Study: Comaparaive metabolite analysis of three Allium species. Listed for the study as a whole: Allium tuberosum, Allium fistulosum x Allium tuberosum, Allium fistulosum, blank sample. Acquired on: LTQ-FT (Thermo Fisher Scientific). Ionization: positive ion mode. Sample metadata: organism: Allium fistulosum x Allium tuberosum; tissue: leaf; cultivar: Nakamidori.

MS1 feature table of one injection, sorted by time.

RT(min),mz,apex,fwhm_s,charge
55.48,817.976,1.6e4,33,-
55.51,817.007,2.2e4,16,-
55.60,376.039,8.2e4,9,-
55.60,311.001,7.9e4,10,-
55.60,267.951,5.8e4,19,-
55.68,1360.767,2.6e4,109,-
55.70,376.038,8.6e4,22,-
55.70,307.994,2.3e4,28,-
55.70,821.406,1.8e4,31,-
55.70,811.342,1.6e4,10,-
55.77,540.940,1.7e4,28,-
55.82,311.003,7.6e4,9,-
55.82,267.952,5.7e4,10,-
55.89,265.954,9.0e4,9,-
55.89,609.314,2.8e4,25,-
55.89,553.254,1.9e4,15,3
55.89,534.939,1.7e4,22,-
55.92,415.449,1.5e4,10,-
55.97,265.955,6.5e4,16,-
55.97,309.993,3.8e4,22,-
55.99,308.004,5.6e4,12,-
56.07,376.039,9.1e4,31,-
56.07,814.974,2.0e4,10,-
56.16,609.314,2.1e4,9,-
56.19,307.994,2.6e4,32,-
56.21,236.184,4.8e4,15,-
56.26,380.033,3.5e4,23,-
56.28,265.954,9.7e4,12,1
56.28,376.039,9.6e4,18,1
56.28,312.999,3.6e4,23,-
56.28,541.284,3.1e4,9,-
56.28,534.939,2.8e4,6,-
56.28,553.932,2.8e4,29,-
56.28,311.998,2.5e4,19,-
56.28,1102.670,2.2e4,95,-
56.28,379.039,1.7e4,26,-
56.28,626.347,1.6e4,10,-
56.28,579.272,1.6e4,26,-
56.28,540.941,1.6e4,16,-
56.28,834.913,1.6e4,16,-
56.31,313.993,2.6e4,13,-
56.31,548.271,1.7e4,70,3
56.33,380.033,3.6e4,36,-
56.38,265.954,7.5e4,7,-
56.41,811.378,3.6e4,29,-
56.60,816.971,2.3e4,12,-
56.60,814.974,1.9e4,18,-
56.62,265.954,8.7e4,4,-
56.67,609.313,2.2e4,19,-
56.70,307.996,3.0e4,10,-
56.72,610.295,5.5e4,12,-
56.87,236.184,5.0e4,13,-
56.92,236.185,4.3e4,9,-
